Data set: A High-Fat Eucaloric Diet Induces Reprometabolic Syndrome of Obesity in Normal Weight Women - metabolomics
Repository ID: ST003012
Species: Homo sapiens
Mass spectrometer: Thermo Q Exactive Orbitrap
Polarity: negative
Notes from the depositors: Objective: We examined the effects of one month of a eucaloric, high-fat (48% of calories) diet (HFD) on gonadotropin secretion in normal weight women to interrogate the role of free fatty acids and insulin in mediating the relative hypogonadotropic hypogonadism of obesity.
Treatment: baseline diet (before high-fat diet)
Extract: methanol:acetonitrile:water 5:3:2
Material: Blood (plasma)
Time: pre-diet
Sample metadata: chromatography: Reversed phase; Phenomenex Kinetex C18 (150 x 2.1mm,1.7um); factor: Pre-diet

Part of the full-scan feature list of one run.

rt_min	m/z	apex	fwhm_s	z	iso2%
2.82	228.108	8.9e4	9	-	-
2.82	127.014	8.4e4	9	-	-
2.82	126.066	8.2e4	6	-	-
2.82	176.065	7.7e4	5	-	-
2.82	669.299	7.5e4	5	-	-
2.82	139.069	7.5e4	4	-	-
2.83	232.084	1.8e5	8	-	-
2.83	612.332	1.1e5	8	-	-
2.83	702.597	1.0e5	8	-	-
2.83	816.577	9.9e4	11	-	-
2.83	123.038	9.4e4	27	-	-
2.83	185.066	9.0e4	4	-	-
2.84	215.009	7.7e4	6	-	-
2.84	320.138	9.2e4	4	-	-
2.84	344.138	8.3e4	3	-	-
2.84	185.070	7.1e4	2	-	-
2.85	331.265	2.5e5	2	-	-
2.85	217.120	8.9e4	2	-	-
2.85	178.081	8.3e4	2	-	-
2.85	538.420	3.0e5	4	-	-
2.85	145.038	9.3e4	5	-	-
2.86	111.038	6.8e4	2	-	-
2.86	101.034	8.3e4	7	-	-
2.86	521.390	7.8e4	3	-	-
2.87	447.348	3.0e5	3	-	-
2.87	155.001	2.8e5	10	-	-
2.87	158.975	2.8e5	26	-	-
2.87	329.288	2.2e5	8	-	-
2.87	312.172	2.1e5	28	-	-
2.87	403.325	2.1e5	34	-	-
2.87	116.961	1.7e5	12	-	-
2.87	671.351	1.5e5	17	-	-
2.87	341.270	1.4e5	7	-	-
2.87	239.060	1.4e5	10	-	-
2.87	256.095	1.1e5	13	-	-
2.87	194.905	1.1e5	9	-	-
2.87	73.028	9.2e4	5	-	-
2.87	279.233	8.6e4	3	-	-
2.87	114.948	7.5e4	3	-	-
2.87	100.925	7.5e4	3	-	-
2.87	97.328	6.7e4	5	-	-
2.88	593.373	2.4e5	9	-	-
2.88	449.295	8.1e4	4	-	-
2.88	72.008	7.1e4	4	-	-
2.88	716.524	2.5e5	23	-	-
2.88	687.579	1.8e5	23	-	-
2.88	534.354	1.6e5	14	-	-
2.88	834.529	1.5e5	10	1	-
2.88	277.185	1.0e5	3	-	-
2.88	140.024	1.0e5	3	-	-
2.88	551.363	9.4e4	4	-	-
2.88	785.671	9.4e4	8	-	-
2.88	84.725	8.4e4	12	-	-
2.88	351.203	8.2e4	3	-	-
2.88	778.564	6.9e4	8	-	-
2.89	597.369	3.1e5	36	1	-
2.89	180.033	2.9e5	29	-	-
2.89	885.551	2.5e5	26	1	-
2.89	110.023	9.7e4	26	-	-
2.89	100.003	9.6e4	38	-	-
2.89	185.027	7.5e4	4	-	-
2.89	744.548	7.4e4	3	-	-
2.89	248.080	1.2e5	6	-	-
2.89	217.854	8.3e4	2	-	-
2.89	128.009	7.4e4	3	-	-
2.89	112.014	7.4e4	3	-	-
2.90	102.008	2.4e5	5	-	-
2.90	117.931	1.2e5	14	-	-
2.90	128.024	9.2e4	3	-	-
2.90	127.014	8.8e4	2	-	-
2.90	451.326	8.4e4	3	-	-
2.90	207.088	6.4e4	3	-	-
2.90	116.914	9.9e4	2	-	-
2.90	613.560	7.0e4	3	-	-
2.91	612.386	1.2e5	34	-	-
2.91	116.940	1.4e5	6	-	-
2.91	838.539	8.7e4	4	-	-
2.91	94.979	8.3e4	4	-	-
2.91	215.009	7.6e4	3	-	-
2.92	591.463	8.0e4	3	-	-
2.92	594.376	8.7e4	6	-	-
2.93	137.034	2.9e5	84	-	-
2.93	611.330	2.6e5	19	-	-
2.93	657.335	1.9e5	7	-	-
2.93	362.286	1.9e5	13	-	-
2.93	723.518	1.3e5	34	-	-
2.93	185.070	9.8e4	4	-	-
2.93	752.551	8.5e4	2	-	-
2.93	149.035	8.3e4	3	-	-
2.93	521.393	7.7e4	3	-	-
2.93	265.148	2.8e5	36	-	-
2.93	119.043	2.5e5	23	-	-
2.93	84.019	1.7e5	29	-	-
2.93	240.089	1.6e5	10	-	-
2.93	473.385	1.5e5	16	-	-
2.93	149.054	1.5e5	4	-	-
2.93	116.934	1.4e5	17	-	-
2.93	84.021	1.1e5	10	-	-
2.93	157.122	1.1e5	5	-	-
2.93	76.986	9.3e4	4	-	-
